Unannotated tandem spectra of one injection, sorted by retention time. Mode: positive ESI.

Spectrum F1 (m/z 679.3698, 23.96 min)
>30%:
662.5098 / 382.2675 / 621.5054 / 194.2051 / 661.5920
5-30%:
623.4398 / 320.2711 / 647.7270 / 318.1962 / 352.3810 / 206.1608 / 603.5093 / 292.2884 / 310.2373 / 278.2124 / 615.3063 / 485.2043 / 532.5141 / 381.1867 / 350.1805 / 503.4170 / 428.2115 / 579.5343 / 548.2280 / 285.2046 / 450.8647 / 477.4402 / 508.3900 / 635.4108 / 364.3217 / 670.3008 / 280.2027 / 312.1070 / 378.3506 / 223.2814 / 252.1794

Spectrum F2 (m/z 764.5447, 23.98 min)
>30%:
375.1746 / 431.2372
5-30%:
487.2988 / 283.2660 / 261.2224 / 319.1113 / 278.2474
<5%:
133.0865 / 453.3701 / 422.6623 / 518.6025 / 246.0738 / 95.0818 / 520.2870

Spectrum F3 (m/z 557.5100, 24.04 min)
>30%:
540.4271 / 539.4102 / 501.2404
5-30%:
522.5190 / 499.5072 / 512.4086 / 523.6133 / 467.4510 / 278.1935 / 511.4059 / 498.4183 / 372.3756 / 525.3939 / 542.3574 / 494.2637 / 371.1577
<5%:
532.9186 / 487.7960 / 484.4553 / 416.3526 / 502.2476 / 151.0371 / 505.6515 / 142.0413 / 428.3148 / 294.2786 / 195.1138 / 281.2432 / 506.6739 / 283.2206 / 329.0152 / 277.2744 / 427.2058 / 231.0791 / 309.2296 / 433.3863

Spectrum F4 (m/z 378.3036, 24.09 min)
>30%:
361.3084 / 322.0355 / 318.2142 / 343.2645
5-30%:
257.2274 / 305.2502 / 336.2232 / 95.0500 / 148.0256 / 360.2943 / 243.2078 / 254.0807 / 227.0724 / 322.1196 / 237.2351 / 244.1536 / 317.0677 / 269.7794 / 108.9952 / 275.2936 / 104.0901 / 94.0383 / 185.0443

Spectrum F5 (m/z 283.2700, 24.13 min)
>30%:
265.2375 / 247.2310 / 266.2186
5-30%:
95.0561 / 241.1357 / 251.2463 / 177.1654 / 163.1469 / 109.1077 / 151.1124 / 123.1468 / 149.1373 / 227.1386 / 248.2816 / 137.1502 / 191.1918 / 211.1995 / 199.2182 / 97.0784 / 113.0731 / 213.2484 / 155.0984 / 233.1378 / 133.1401 / 209.0989 / 223.2294 / 185.1803 / 225.2408
<5%:
195.1078 / 135.0450 / 183.1330 / 207.2623 / 255.2378 / 89.1194 / 219.2783 / 197.2166

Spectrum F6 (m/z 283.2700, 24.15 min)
>30%:
265.2578 / 247.2426 / 266.2763
5-30%:
227.1755 / 95.0823 / 241.1411 / 251.2500 / 151.1727 / 137.1409 / 163.1504 / 109.1344 / 149.1273 / 81.1158 / 211.2302 / 165.1409 / 155.1454 / 248.3145 / 199.2351 / 135.0806 / 191.2000 / 213.1366 / 169.1845 / 239.2612 / 237.2464 / 127.1552 / 205.2248 / 223.2166 / 99.0576 / 133.1684
<5%:
209.2207 / 255.2350 / 197.2411 / 183.1600 / 141.1650 / 185.2068 / 121.1188

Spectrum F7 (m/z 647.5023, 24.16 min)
>30%:
194.1166 / 220.1324 / 647.5083 / 350.2325
5-30%:
233.1405 / 250.1432 / 320.2586 / 318.2426 / 248.1632 / 206.1169 / 280.1541 / 441.2954
<5%:
547.4089 / 151.0973 / 277.2208 / 262.1778 / 629.4814 / 352.2473 / 236.1272 / 334.2403 / 234.1489 / 294.2444 / 205.1464 / 208.1329 / 108.0430 / 480.8367 / 222.1125 / 179.0911 / 150.0902

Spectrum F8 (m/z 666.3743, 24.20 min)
>30%:
621.3152 / 509.1893
5-30%:
565.2524 / 335.1797 / 279.1166 / 453.1268 / 271.2079
<5%:
433.1576 / 223.0535 / 215.1444

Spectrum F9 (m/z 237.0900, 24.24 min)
>30%:
195.0378 / 116.9691
5-30%:
134.9797
<5%:
152.9905

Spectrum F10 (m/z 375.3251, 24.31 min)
>30%:
319.1116 / 263.0488

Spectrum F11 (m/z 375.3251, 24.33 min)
>30%:
319.0946
5-30%:
188.1173 / 172.0983 / 155.0300 / 216.1135 / 217.1208 / 142.0869
<5%:
357.2620 / 125.0978 / 135.0143 / 171.1573 / 173.1697 / 263.0085 / 109.0671 / 107.0864 / 320.0471 / 170.1357 / 153.0174

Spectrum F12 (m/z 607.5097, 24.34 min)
>30%:
589.5195 / 551.2860
5-30%:
571.6049 / 294.2880 / 598.7072 / 280.1932 / 590.5577 / 296.2491 / 278.2881 / 328.3412 / 495.2428 / 489.5034 / 337.2745 / 546.9878 / 549.3959 / 172.1169 / 552.1085 / 563.5918 / 277.1547 / 210.1008 / 438.3120 / 336.2703
<5%:
587.5018 / 380.3682 / 572.3882 / 270.9959 / 548.2537 / 335.0885 / 575.3480 / 279.1453 / 461.2784 / 242.2628 / 402.3910 / 435.7520 / 564.6042 / 480.2045

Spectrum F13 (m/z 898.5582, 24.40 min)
>30%:
621.3110
5-30%:
565.3578 / 881.6261 / 509.1869 / 890.2958 / 842.4329
<5%:
622.0253 / 623.4854 / 868.5114 / 625.3911 / 261.2130 / 748.5444 / 854.6132 / 193.1476 / 880.9307

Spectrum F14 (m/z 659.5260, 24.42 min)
>30%:
172.1311 / 642.4493 / 641.5538 / 155.0575
5-30%:
188.0960 / 596.4674 / 643.3483 / 334.2685 / 650.8664 / 559.5049 / 612.7795 / 135.0497 / 346.3499 / 624.5056 / 628.4278 / 651.6220 / 488.4810 / 380.1885 / 348.3098 / 453.8937 / 648.9457 / 613.6051 / 149.0539 / 599.5785 / 636.9781 / 332.2837 / 614.3992 / 640.8249 / 600.3933 / 382.2386 / 236.1388 / 603.4698 / 171.2047 / 601.4956 / 583.6052 / 362.3231

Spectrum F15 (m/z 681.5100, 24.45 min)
>30%:
623.5404 / 294.2321 / 605.5366 / 663.5825
5-30%:
194.9851 / 283.3398 / 646.3204 / 587.5939 / 277.1872 / 672.8944 / 664.3088 / 259.2481 / 669.8934 / 292.3471 / 581.5952 / 551.9359 / 386.2913 / 172.1098 / 368.2778 / 352.1779 / 349.1276 / 622.4163 / 383.3052 / 282.2149 / 384.4040 / 284.1248 / 316.2641 / 353.2314 / 296.3688 / 487.4612 / 531.7678 / 621.3300 / 293.2103 / 553.3123 / 399.3047 / 673.5286

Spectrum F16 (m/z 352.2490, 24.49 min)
>30%:
335.2514 / 334.2845
5-30%:
194.0692 / 317.2758 / 306.1719 / 165.0712 / 193.0328 / 310.3318 / 209.9996
<5%:
280.1809 / 299.3129 / 238.1807 / 292.3064 / 279.2695 / 164.1505 / 316.3142 / 252.1447

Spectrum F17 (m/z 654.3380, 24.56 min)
>30%:
637.3242
5-30%:
599.3105 / 636.3679 / 598.2825
<5%:
638.2184

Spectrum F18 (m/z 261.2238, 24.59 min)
>30%:
243.1999
5-30%:
163.1335 / 149.0855 / 135.1018 / 177.1432 / 161.1077 / 173.1412 / 147.1123 / 121.1299 / 187.1342
<5%:
243.9270 / 159.1402 / 233.2630 / 175.1964 / 145.1474 / 201.1737 / 133.0724 / 153.1008 / 215.1815

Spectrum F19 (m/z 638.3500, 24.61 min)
>30%:
582.2507 / 526.1874
5-30%:
393.0895 / 581.2471 / 394.0929 / 525.1839 / 337.0263
<5%:
338.0304 / 470.1246 / 147.1179

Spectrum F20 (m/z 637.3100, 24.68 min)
>30%:
581.2479 / 637.3111
5-30%:
525.1844 / 393.0897

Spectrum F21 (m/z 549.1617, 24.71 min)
>30%:
116.9617
5-30%:
493.1901 / 531.5428
<5%:
477.4342 / 433.3023 / 491.4933 / 343.0667 / 387.2450 / 335.2158 / 443.3095

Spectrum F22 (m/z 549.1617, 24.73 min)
>30%:
116.9647
5-30%:
493.1874 / 531.6003 / 491.5635
<5%:
279.0710 / 477.5036 / 433.0473 / 297.0912 / 530.5684 / 532.3306

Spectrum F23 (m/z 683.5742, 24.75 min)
>30%:
294.2353 / 607.5195 / 280.2385 / 625.6725 / 638.4553 / 256.1957 / 198.1270 / 354.3024 / 230.1973
5-30%:
202.1579 / 296.3633 / 228.1525 / 172.1868 / 386.3782 / 210.0936 / 624.6991 / 507.4712 / 269.2014 / 263.3324 / 212.2323 / 665.5318 / 292.2525 / 277.2381 / 521.4069 / 666.5696 / 193.1971 / 312.2947 / 589.6756 / 259.2145 / 355.3889 / 328.3175 / 181.1858 / 295.1819 / 369.2493 / 155.1044 / 310.2780

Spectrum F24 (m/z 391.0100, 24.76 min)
>30%:
391.0143 / 117.0110
5-30%:
147.0219 / 361.0031 / 244.9995 / 165.0326 / 324.9666
<5%:
306.9562 / 226.9891

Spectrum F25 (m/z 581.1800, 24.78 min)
>30%:
117.0111 / 551.1677 / 525.1843
5-30%:
118.0143 / 393.0898 / 119.0151 / 435.1634
<5%:
337.0265 / 147.0219 / 281.1228 / 280.1200 / 279.1168 / 469.1223 / 434.1605

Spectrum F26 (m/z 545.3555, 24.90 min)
>30%:
527.3948 / 486.3707 / 528.4385 / 489.3544 / 500.5407 / 485.4161 / 482.4989
5-30%:
501.5171 / 509.1502 / 468.4240 / 540.0743 / 517.5301 / 377.2051 / 322.2743 / 481.4239 / 342.4227 / 339.2154 / 513.5231 / 487.7526 / 311.2415 / 502.5187 / 175.0938 / 518.6696 / 418.1964 / 499.4245 / 265.2117 / 284.1222 / 491.3373 / 529.4143 / 461.2499 / 457.7350 / 402.1639 / 440.4485 / 516.8204 / 239.0941 / 417.1952

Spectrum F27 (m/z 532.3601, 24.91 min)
>30%:
431.2383 / 375.1754 / 487.3013
5-30%:
532.3608
<5%:
319.1123

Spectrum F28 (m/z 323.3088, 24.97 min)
>30%:
305.2427 / 278.2164
5-30%:
263.1586 / 291.1757 / 287.1929 / 267.2017 / 306.3364 / 323.3101 / 231.1547 / 282.1672 / 277.2327 / 123.0706 / 207.1998 / 295.2446 / 151.1433 / 133.0875 / 239.1909 / 197.1208 / 251.2555 / 203.1130
<5%:
211.1078 / 195.2337 / 177.1585 / 193.1653 / 137.1176 / 225.2322 / 281.3184 / 265.2379 / 261.2069 / 253.2043 / 135.0894 / 249.2185 / 219.2681 / 159.0888 / 153.1474 / 183.2363

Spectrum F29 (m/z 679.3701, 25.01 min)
>30%:
194.0321 / 220.1629 / 662.5382 / 623.2220 / 382.2588 / 621.3902 / 282.1790
5-30%:
528.4476 / 294.0049 / 318.2849 / 224.0498 / 292.2311 / 485.4640 / 661.5678 / 206.0730 / 384.4294 / 334.3882 / 567.2957 / 462.4331 / 319.2533 / 366.3079 / 489.5385 / 579.5067 / 603.4532 / 610.0421 / 590.0292 / 266.1289 / 352.3167 / 208.1364 / 296.1927 / 585.6002 / 619.4268 / 268.2264 / 480.5038 / 368.2626 / 491.3850

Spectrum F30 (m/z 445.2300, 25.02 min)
>30%:
239.0249 / 224.9987
5-30%:
337.1888 / 427.3324 / 428.9518 / 281.1286 / 175.0360 / 109.0040 / 155.0231
<5%:
161.0149 / 239.9026 / 389.1804 / 399.3299 / 305.0938

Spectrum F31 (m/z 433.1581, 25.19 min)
>30%:
377.0758 / 320.9391
5-30%:
279.0491 / 415.2809 / 244.9269 / 416.2682 / 215.0419 / 222.9846 / 335.1957 / 322.9363
<5%:
376.4585 / 227.0116 / 378.1157 / 375.4504

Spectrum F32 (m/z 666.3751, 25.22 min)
>30%:
621.3156 / 509.1895
5-30%:
565.2526 / 335.1799 / 279.1168 / 453.1265 / 271.2080
<5%:
433.1577 / 223.0539 / 215.1447

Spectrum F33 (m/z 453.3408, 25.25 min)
>30%:
407.3479 / 435.3000 / 397.0591
5-30%:
409.3617 / 223.0167 / 436.4082 / 255.2043 / 151.0591 / 408.3506 / 259.1556 / 261.2196 / 398.0672 / 215.2281 / 301.2333 / 205.1423 / 175.0952 / 165.1197 / 389.3515 / 231.2251 / 193.0901
<5%:
191.1600 / 279.1477 / 257.2657 / 381.3932 / 213.1227 / 173.1091 / 149.0935 / 417.2021 / 241.2066 / 177.1226 / 233.1718 / 393.3582 / 201.2019 / 187.1656 / 341.3091 / 217.2184

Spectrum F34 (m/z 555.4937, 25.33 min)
>30%:
538.4597 / 555.4904
5-30%:
521.4352 / 520.4410 / 499.3002 / 537.3372 / 539.0730 / 278.1515
<5%:
503.4367 / 497.4064 / 318.1614 / 546.9743

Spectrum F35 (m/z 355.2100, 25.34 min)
>30%:
283.2235 / 215.0457 / 337.2654
5-30%:
158.9549 / 299.0966 / 282.2911
<5%:
281.2451 / 149.0376 / 301.1582 / 263.2554 / 269.1111 / 264.2837 / 266.9770 / 319.3152 / 338.1100 / 265.2827 / 213.0700

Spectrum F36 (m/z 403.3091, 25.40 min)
>30%:
385.3563 / 403.3087 / 265.1660
5-30%:
284.3311 / 279.1107 / 357.2420 / 358.3070 / 386.3360 / 343.1368 / 375.3115 / 283.2824 / 367.3034 / 329.2927 / 371.1929 / 255.1508 / 231.1191 / 171.0529 / 307.2153 / 185.1963 / 277.1354 / 259.2842 / 239.1305 / 189.2091
<5%:
361.3338 / 340.2240 / 161.0571 / 323.0974 / 371.7965 / 347.1742 / 281.3142 / 267.2639 / 151.1427 / 207.1610 / 241.1916 / 331.2698 / 291.2861

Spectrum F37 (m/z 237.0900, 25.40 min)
>30%:
195.0377 / 116.9690
5-30%:
134.9796
<5%:
152.9904 / 219.2127

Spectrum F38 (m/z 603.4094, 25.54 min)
>30%:
545.3741
5-30%:
585.4907 / 586.3533
<5%:
543.4637 / 591.1279 / 584.2648 / 592.5017

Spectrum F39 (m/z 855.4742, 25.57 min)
>30%:
726.2952 / 670.2126
5-30%:
614.2099
<5%:
726.9862 / 670.8812 / 725.0667

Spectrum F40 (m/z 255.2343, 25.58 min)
>30%:
201.1864 / 255.2379 / 183.1757
5-30%:
95.0864 / 109.1021 / 220.2157 / 238.2263 / 97.1020 / 114.0923 / 123.1178 / 163.1495
<5%:
100.0766 / 135.1175 / 165.1657 / 136.1217 / 111.1177 / 149.1328 / 111.0813 / 219.2113 / 103.0761 / 97.0656 / 121.1020 / 125.0971 / 128.1079 / 150.1367 / 98.1055 / 107.0862 / 181.1600 / 164.1528 / 139.1134 / 115.0954 / 156.1398 / 112.1209 / 157.1435 / 237.2229 / 110.1056

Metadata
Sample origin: Mus musculus
Mass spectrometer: LTQ Orbitrap Velos
Study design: Lipidomics of mouse dendritic cells infected with wild-type West Nile virus (NY strain), compared with mock-inoculated and untreated cells. Cells were sampled over a time course from 0 to 24 hours with two biological replicates per condition.
Preparation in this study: Lipid extraction from about 2x10^5 dendritic cells; LC-MS in positive ion mode on an LTQ Orbitrap Velos.
Time: 0 h
Method: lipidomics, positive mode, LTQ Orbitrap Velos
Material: dendritic cells
Treatment: untreated
Dataset: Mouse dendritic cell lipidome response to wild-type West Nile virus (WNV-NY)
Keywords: omics, proteomics, West Nile virus
